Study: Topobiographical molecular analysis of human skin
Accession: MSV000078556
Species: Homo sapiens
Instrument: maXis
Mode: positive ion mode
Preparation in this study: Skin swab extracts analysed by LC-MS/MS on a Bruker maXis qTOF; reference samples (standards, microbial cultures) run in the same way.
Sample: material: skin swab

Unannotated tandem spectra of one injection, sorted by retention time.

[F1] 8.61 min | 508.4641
dominant (30-100%)	491.4297
intermediate (5-30%)	493.4315	492.4333	485.8166	465.3751	239.1492	182.0886	167.9258	141.1651	133.0869

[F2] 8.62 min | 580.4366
dominant (30-100%)	578.4514	577.9505	577.4490	571.9115	571.4064	569.4356
intermediate (5-30%)	570.4384	569.9359	568.9323	299.2451

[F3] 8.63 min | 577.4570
dominant (30-100%)	569.4360	568.9365
intermediate (5-30%)	571.9191	571.4149	569.9357	298.7399	269.7182	173.1544	117.0909	115.1107

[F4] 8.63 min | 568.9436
dominant (30-100%)	359.2592	356.7821	347.2767	233.1724	232.2012	231.1923	214.1535	175.1331	173.1547	117.0910

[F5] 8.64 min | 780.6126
dominant (30-100%)	778.6206	777.1348	772.0621	646.4455	487.3402	444.3633	347.2863	255.2325	231.1959	117.0906

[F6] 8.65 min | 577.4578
dominant (30-100%)	569.9376	569.4358	568.9351	173.1541
intermediate (5-30%)	571.9109	571.4139	269.7194	231.1964	117.0919	115.1125

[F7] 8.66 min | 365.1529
dominant (30-100%)	332.1784	243.0969	195.2129	151.0931	135.1193	107.9676	107.0400

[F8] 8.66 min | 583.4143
dominant (30-100%)	583.4066	580.9285	580.4258	579.9260
intermediate (5-30%)	581.4305	572.4162	571.9125	571.4174	173.1530	115.1122

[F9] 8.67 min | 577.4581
dominant (30-100%)	569.4356	568.9338	173.1534
intermediate (5-30%)	571.9113	571.4120	569.9367	298.7409	231.1944	117.0917	115.1124

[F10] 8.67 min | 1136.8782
dominant (30-100%)	1136.8644
intermediate (5-30%)	1119.8257	173.1510	115.1131
minor (0-5%)	1093.9785	1006.7595	347.2792	331.2044	227.0871	184.8892

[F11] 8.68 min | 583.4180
dominant (30-100%)	580.9281	580.4269	579.9258	571.9115
intermediate (5-30%)	581.4272	572.4141	571.4130	243.1733	173.1534	115.1117

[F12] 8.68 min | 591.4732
dominant (30-100%)	589.3848	587.9096	583.4553	582.9608	469.7010	367.2460	365.1359	173.1529	171.1017	107.9673

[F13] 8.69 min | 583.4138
dominant (30-100%)	581.4308	580.9266	580.4272	579.9249
intermediate (5-30%)	571.9151	571.4113	272.1949	214.1570	173.1537	115.1117

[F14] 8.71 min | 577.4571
dominant (30-100%)	569.4337	568.9333	173.1536
intermediate (5-30%)	571.9117	571.4116	569.9375	269.7191	231.1951	117.0919	115.1115

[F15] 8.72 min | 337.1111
dominant (30-100%)	298.0665	293.1069	158.9615	129.9899

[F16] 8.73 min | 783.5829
dominant (30-100%)	783.5715	781.6007	781.0916	780.5931
intermediate (5-30%)	365.1354	231.1991	227.2016	173.1537	117.0911	115.1133

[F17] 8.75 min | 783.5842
dominant (30-100%)	783.5760	781.5952	781.0975	780.5948
intermediate (5-30%)	365.1329	175.1305	173.1527	117.0905	116.1147	115.0748

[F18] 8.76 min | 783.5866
dominant (30-100%)	781.5978	781.0952	780.5966
intermediate (5-30%)	773.0977	365.1355	233.1737	231.1964	173.1550	117.0911	115.1094

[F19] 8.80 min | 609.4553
dominant (30-100%)	609.4465	607.4680	606.9713	606.4668
intermediate (5-30%)	598.9579	598.4547	597.9484	485.3761	327.7612	117.0894

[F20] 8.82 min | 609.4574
dominant (30-100%)	609.4493	607.4728	606.9724	606.4699
intermediate (5-30%)	600.4365	598.9551	598.4540	597.9531	173.1539	117.0921

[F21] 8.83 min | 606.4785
dominant (30-100%)	606.4697
intermediate (5-30%)	598.4572	597.9579	173.1534	115.1120
minor (0-5%)	600.4338	598.9598	269.7181	231.1949	117.0919

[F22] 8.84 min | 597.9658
dominant (30-100%)	463.3847	291.2199	269.7217	233.1703	231.1956	173.1541	117.0923	115.1103
intermediate (5-30%)	385.8089	298.7392

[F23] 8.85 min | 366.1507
dominant (30-100%)	281.0017	243.1022	209.1450	129.9901	124.0748

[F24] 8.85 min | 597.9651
dominant (30-100%)	327.7618	299.2406	298.7371	272.1978	269.7178	233.1738	231.1961	214.1534	173.1540	115.1124

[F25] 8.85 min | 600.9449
dominant (30-100%)	598.4578	597.9548	356.7807	327.7604	269.7188	231.1965	174.1568	173.1538	117.0924	115.1113

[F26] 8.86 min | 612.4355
dominant (30-100%)	609.9481	609.4463	608.9464
intermediate (5-30%)	610.4467	601.4373	600.9300	600.4326	301.2184	173.1552	115.1112

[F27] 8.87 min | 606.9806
dominant (30-100%)	598.4551	597.9551	173.1541	115.1119
intermediate (5-30%)	600.4319	598.9560	298.7406	269.7190	231.1949	117.0907

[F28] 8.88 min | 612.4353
dominant (30-100%)	609.9482	609.4478	608.9454
intermediate (5-30%)	610.4504	601.4359	600.9341	600.4343	214.1542	173.1533	115.1111

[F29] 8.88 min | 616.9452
dominant (30-100%)	616.9376
intermediate (5-30%)	614.4907	609.4294	608.9260	608.4066	604.9607	492.4141	282.8275	173.1588	117.0915

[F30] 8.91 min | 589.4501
dominant (30-100%)	291.2173	233.1742	173.1544	117.0907	115.1129
intermediate (5-30%)	407.2993	349.2603	261.2069	231.1954	175.1321

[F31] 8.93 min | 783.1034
dominant (30-100%)	781.5920	781.0906	780.5880
intermediate (5-30%)	780.4971	684.5701	487.3229	365.1428	289.2419	174.1559	115.1137

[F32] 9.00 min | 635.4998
dominant (30-100%)	626.9751	173.1548
intermediate (5-30%)	629.9604	627.9788	627.4763	289.2396	233.1764	231.1984	214.1543	117.0909

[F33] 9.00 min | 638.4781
dominant (30-100%)	636.4943	635.9906	635.4907
intermediate (5-30%)	627.9724	627.4760	626.9766	233.1773	173.1572	117.0893	115.1138

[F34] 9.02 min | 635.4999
dominant (30-100%)	629.4506	627.9827	627.4774	626.9768	231.1971	173.1547	117.0907	115.1123
intermediate (5-30%)	327.7660	233.1759

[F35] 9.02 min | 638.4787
dominant (30-100%)	636.4905	635.9897	635.4881
intermediate (5-30%)	629.4532	627.4753	626.9770	357.2799	175.1317	173.1546	117.0908

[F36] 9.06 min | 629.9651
dominant (30-100%)	627.9760	627.4773	626.9767	298.7371	233.1734	231.1968	173.1541	115.1122
intermediate (5-30%)	270.2202	269.7178

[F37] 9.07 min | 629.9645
dominant (30-100%)	627.9789	627.4756	626.9734	173.1541
intermediate (5-30%)	272.1971	269.7200	243.1781	233.1755	231.1954	117.0905

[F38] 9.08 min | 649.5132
dominant (30-100%)	649.5051	646.4563
intermediate (5-30%)	647.4471	646.9546	645.9575	626.9609	337.1062	306.2222	173.1536	139.9196

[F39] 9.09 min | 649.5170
dominant (30-100%)	647.4557	646.9560	646.4457	645.9565	337.1040	117.0895
intermediate (5-30%)	646.3887	641.4910	367.1438	173.1548

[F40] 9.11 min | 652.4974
dominant (30-100%)	650.5128	650.0071	649.5064	337.1044
intermediate (5-30%)	648.9350	641.4797	338.1314	233.1743	173.1532	148.0517

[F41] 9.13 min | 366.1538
dominant (30-100%)	319.3155	253.1628	243.0966	107.9698

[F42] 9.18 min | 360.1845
dominant (30-100%)	163.0741
intermediate (5-30%)	336.0273	283.0585	192.9463	164.0796	162.0981	123.9420	107.9687	106.0326	105.0342

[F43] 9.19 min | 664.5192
dominant (30-100%)	664.5105
intermediate (5-30%)	658.9871	657.5049	621.6022	524.3407	496.8293	477.3419	232.2001	175.1303	173.1469

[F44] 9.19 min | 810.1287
dominant (30-100%)	801.5880	429.2891	365.1407	233.1737	231.1978	173.1560	157.1225	133.0866	117.0916	115.1113

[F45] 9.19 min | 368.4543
dominant (30-100%)	366.1396
intermediate (5-30%)	365.1228	335.3061	141.1099	129.1460

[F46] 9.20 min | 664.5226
dominant (30-100%)	658.4906	656.9982	656.4953	655.9999	386.3052	231.1939
intermediate (5-30%)	659.2255	659.1211	269.7176	115.0760

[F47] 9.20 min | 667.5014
dominant (30-100%)	665.5107	665.0123	664.5113	655.9856
intermediate (5-30%)	659.4944	658.4565	656.9903	231.1909	173.1519	115.1107

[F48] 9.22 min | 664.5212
dominant (30-100%)	664.5117
intermediate (5-30%)	656.4998	655.9978	173.1537	117.0918
minor (0-5%)	656.9972	233.1774	175.1344	115.1114	101.0954

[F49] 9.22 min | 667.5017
dominant (30-100%)	665.5159	665.0151	664.5089
intermediate (5-30%)	657.4989	657.0018	656.4977	655.9977	173.1534	117.0906	115.1119

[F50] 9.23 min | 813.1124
dominant (30-100%)	811.1265	810.6225	810.1162	809.6109
intermediate (5-30%)	811.6077	801.5795	231.1940	173.1544	117.0896	115.1133

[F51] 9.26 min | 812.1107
dominant (30-100%)	810.1152	809.6141
intermediate (5-30%)	801.6019	801.1149	233.1712	231.1963	174.1605	173.1535	117.0904
minor (0-5%)	175.1379

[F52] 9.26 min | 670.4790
dominant (30-100%)	670.4705	667.9910	667.4901	666.9887
intermediate (5-30%)	668.4906	659.4838	658.9751	658.4747	173.1535
minor (0-5%)	243.1782

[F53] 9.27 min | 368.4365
dominant (30-100%)	366.1394
intermediate (5-30%)	366.3779	268.2876

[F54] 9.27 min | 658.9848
dominant (30-100%)	658.9769	656.9961	656.4979	655.9993	269.7184	233.1744	231.1962	173.1544	117.0900	115.1117

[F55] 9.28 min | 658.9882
dominant (30-100%)	656.9963	656.4972	655.9977	269.7209	231.1956	173.1544	115.1107
intermediate (5-30%)	327.7605	272.1939	175.1334

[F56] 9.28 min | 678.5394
dominant (30-100%)	676.4667	675.9688	675.4783	674.9802	366.1417	365.1348	337.1049
intermediate (5-30%)	345.9057	338.1114	289.2405

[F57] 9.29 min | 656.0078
dominant (30-100%)	655.9987	173.1541
intermediate (5-30%)	298.7396	289.2357	269.7160	233.1741	232.1992	231.1959	214.1556	115.1112

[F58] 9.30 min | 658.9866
dominant (30-100%)	657.0027	656.4973	655.9984	231.1944	173.1539	115.1119
intermediate (5-30%)	301.2207	298.7399	289.2382	233.1746

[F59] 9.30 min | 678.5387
dominant (30-100%)	675.9742	675.4771	674.9703	365.1362	338.1057	337.1016	255.2315
intermediate (5-30%)	676.9794	666.9600	173.1558

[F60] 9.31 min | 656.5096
dominant (30-100%)	269.7199	233.1762	231.1951	173.1539	115.1122
intermediate (5-30%)	298.7417	272.1982	243.1711	214.1544	175.1322

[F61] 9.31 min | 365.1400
dominant (30-100%)	365.1367
minor (0-5%)	285.2837	273.8721	226.9405	143.0483

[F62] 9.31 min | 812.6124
dominant (30-100%)	810.6163	810.1179	809.6147
intermediate (5-30%)	809.3795	804.0880	472.8478	233.1759	175.1355	173.1532	115.1120

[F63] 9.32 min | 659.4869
dominant (30-100%)	656.4984	655.9952	231.1964	173.1526	115.1113
intermediate (5-30%)	659.4791	269.7202	232.2016	174.1543	117.0905

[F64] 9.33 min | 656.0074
dominant (30-100%)	298.7393	269.7170	233.1743	231.1972	173.1532	117.0913	115.1123
intermediate (5-30%)	414.8182	309.2290	289.2352

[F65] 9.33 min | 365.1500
dominant (30-100%)	254.8039	243.1017	180.8726	165.0807	158.9594	129.9900	119.0899	109.9725	109.1027	107.9666

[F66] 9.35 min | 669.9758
dominant (30-100%)	667.9904	667.4897	666.9865
intermediate (5-30%)	658.9730	173.1522
minor (0-5%)	666.5148	666.0145	658.4684	214.1565	115.1115

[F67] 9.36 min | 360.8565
dominant (30-100%)	163.0756
intermediate (5-30%)	344.1626	277.9249	240.1803	226.9525	192.9453	164.0792	133.9847	123.9418	105.0329

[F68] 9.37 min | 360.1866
dominant (30-100%)	163.0753
intermediate (5-30%)	158.9649	107.9682	105.0336
minor (0-5%)	214.9786	192.9476	190.9044	181.0519	165.0855	162.8508

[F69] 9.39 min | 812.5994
dominant (30-100%)	812.5974	810.6172	810.1127	809.6144
intermediate (5-30%)	810.7319	366.1426	365.1379	233.1749	173.1526	117.0911

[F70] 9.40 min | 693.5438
dominant (30-100%)	691.5029	686.0148	685.0186	563.3821	439.8526	359.2637	358.8139	255.2292	233.1823	115.1100

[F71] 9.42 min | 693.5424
dominant (30-100%)	687.4954	685.5170	685.0176	357.2880	327.7592	231.1932	211.0407	173.1529	157.1185	115.1144

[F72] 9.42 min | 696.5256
dominant (30-100%)	694.5325	694.0306	693.5284
intermediate (5-30%)	693.2464	685.5239	685.0203	269.7197	174.1559	173.1529	115.1110

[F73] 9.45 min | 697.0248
dominant (30-100%)	694.5355	694.0328	693.5297
intermediate (5-30%)	695.0354	685.5208	685.0175	231.1934	173.1525	117.0896	115.1113

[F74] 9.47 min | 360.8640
dominant (30-100%)	163.0753
intermediate (5-30%)	344.1537	343.1489	341.2664	318.8539	226.9538	192.9436	164.0809	107.9677	105.0339

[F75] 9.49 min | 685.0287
dominant (30-100%)	685.0190	233.1749
intermediate (5-30%)	327.7563	270.2173	269.7204	231.1990	174.1565	173.1530	117.0900	115.1113

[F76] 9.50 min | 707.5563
dominant (30-100%)	707.5462	704.9933	704.4966	366.1377	365.1351
intermediate (5-30%)	706.0099	705.4944	703.9968	367.1405	347.2751

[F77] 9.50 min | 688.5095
dominant (30-100%)	685.5209	685.0155	231.1959	175.1347	173.1533	117.0921	115.1117
intermediate (5-30%)	686.5116	686.0242	269.7196

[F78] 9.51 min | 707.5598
dominant (30-100%)	705.0021	704.4926	703.9938	366.1371	365.1345	117.0892	115.1116
intermediate (5-30%)	705.5015	467.2997	233.1722

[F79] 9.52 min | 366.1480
dominant (30-100%)	324.3386	284.9712	243.0974	211.0379	197.9777	167.0662	163.0789	95.0872

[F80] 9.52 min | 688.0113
dominant (30-100%)	686.0253	685.5197	685.0182	270.2174	231.1966	173.1546	115.1124
intermediate (5-30%)	269.7195	175.1342	117.0907

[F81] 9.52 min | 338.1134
dominant (30-100%)	301.8851	268.9751	184.8887	133.0886	107.9697

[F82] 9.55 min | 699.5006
dominant (30-100%)	699.4920	697.0120	696.5122	696.0103	243.1744	214.1555	173.1543
intermediate (5-30%)	697.5109	272.1970	185.1339

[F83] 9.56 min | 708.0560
dominant (30-100%)	708.0470	706.4736	366.1386	365.1362
intermediate (5-30%)	705.7370	705.5062	704.9955	703.9861	319.9982	117.0891

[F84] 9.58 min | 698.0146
dominant (30-100%)	696.5124	696.0108
intermediate (5-30%)	695.0356	694.5358	694.0332	173.1533
minor (0-5%)	695.5347	687.5037	214.1568	115.1132

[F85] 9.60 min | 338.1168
dominant (30-100%)	303.2965	253.0363	151.1006	107.9665

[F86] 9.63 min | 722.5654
dominant (30-100%)	720.5388	705.4931	689.7664	664.6283	365.1397	269.7194	175.1460	173.1588	116.1126	115.1119

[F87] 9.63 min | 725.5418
dominant (30-100%)	725.5325	723.5561	723.0502	722.5480
intermediate (5-30%)	722.2975	715.0424	714.5361	231.1961	117.0882	115.1126

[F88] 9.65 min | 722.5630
dominant (30-100%)	722.5538
intermediate (5-30%)	714.0399	429.2819	173.1536	117.0903	115.1107
minor (0-5%)	716.5132	289.2456	233.1768	231.1987

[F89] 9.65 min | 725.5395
dominant (30-100%)	723.5546	723.0528	722.5504
intermediate (5-30%)	717.5283	714.0426	233.1742	231.1932	173.1557	117.0921	115.1134

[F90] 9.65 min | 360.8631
dominant (30-100%)	163.0761
intermediate (5-30%)	343.1544	333.1145	317.2230	192.9471	190.9039	179.1124	164.0793	107.9685	105.0340

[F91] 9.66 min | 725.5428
dominant (30-100%)	725.5338	723.5560	723.0558	722.5523
intermediate (5-30%)	714.0422	173.1529	117.0924	115.1118
minor (0-5%)	714.5403	233.1740

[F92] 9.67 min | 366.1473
dominant (30-100%)	364.1785	269.8730	243.1047	158.9671	141.1134

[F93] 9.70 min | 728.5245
dominant (30-100%)	726.0353	725.5308	725.0312
intermediate (5-30%)	726.5319	173.1552	115.1113
minor (0-5%)	272.1996	243.1794	174.1536	117.0927

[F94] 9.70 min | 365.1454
dominant (30-100%)	247.2601	243.1024	226.9525	195.1271	158.9700	151.0957	129.9849	115.9777

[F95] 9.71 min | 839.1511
dominant (30-100%)	837.6129	831.1913	407.2970	269.2494	233.1766	231.1956	175.1303	173.1570	117.0923	108.0856

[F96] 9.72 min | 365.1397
dominant (30-100%)	365.1360
minor (0-5%)	320.8516	226.9475	158.9649	141.1141	129.9853	114.8903	107.9730	105.0337	101.9635

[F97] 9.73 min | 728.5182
dominant (30-100%)	726.0311	725.5317	725.0287
intermediate (5-30%)	728.5103	726.5355	173.1537
minor (0-5%)	724.5569	716.5222	117.0900	115.1111

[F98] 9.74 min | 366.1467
dominant (30-100%)	364.1094	363.2374	349.3232	347.3343	244.0993	243.1162	238.9155	151.0947

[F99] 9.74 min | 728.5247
dominant (30-100%)	726.0330	725.5314	725.0294
intermediate (5-30%)	726.5342	173.1529	115.1108
minor (0-5%)	724.5652	717.0101	371.2391	214.1552

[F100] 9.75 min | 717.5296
dominant (30-100%)	715.0407	714.5383	714.0360	233.1751	231.1942	175.1343	173.1531	115.1107
intermediate (5-30%)	388.2921	243.1768

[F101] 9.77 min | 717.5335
dominant (30-100%)	715.0383	714.5418	714.0409	298.7363	233.1752	231.1954	173.1537	117.0903	115.1123
intermediate (5-30%)	269.7208

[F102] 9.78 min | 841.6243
dominant (30-100%)	839.6414	839.1433	838.6376	173.1549
intermediate (5-30%)	839.9890	349.2489	243.9416	231.1946	223.0872	221.8477

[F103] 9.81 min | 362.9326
dominant (30-100%)	226.9476	192.9420	164.0790	163.0738	158.9636	133.0865	107.9688
intermediate (5-30%)	105.0312

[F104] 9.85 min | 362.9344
dominant (30-100%)	226.9479	164.0780	163.0768	158.9641	105.0313
intermediate (5-30%)	330.2034	319.2338	243.0967	238.1544	90.9781

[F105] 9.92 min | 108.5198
dominant (30-100%)	99.5126
intermediate (5-30%)	108.5173	90.5085
minor (0-5%)	106.5736	98.9618

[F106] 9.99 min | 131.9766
dominant (30-100%)	131.9743	113.9631
intermediate (5-30%)	130.1600	130.0307	115.9636	115.0901	115.0182	114.1074
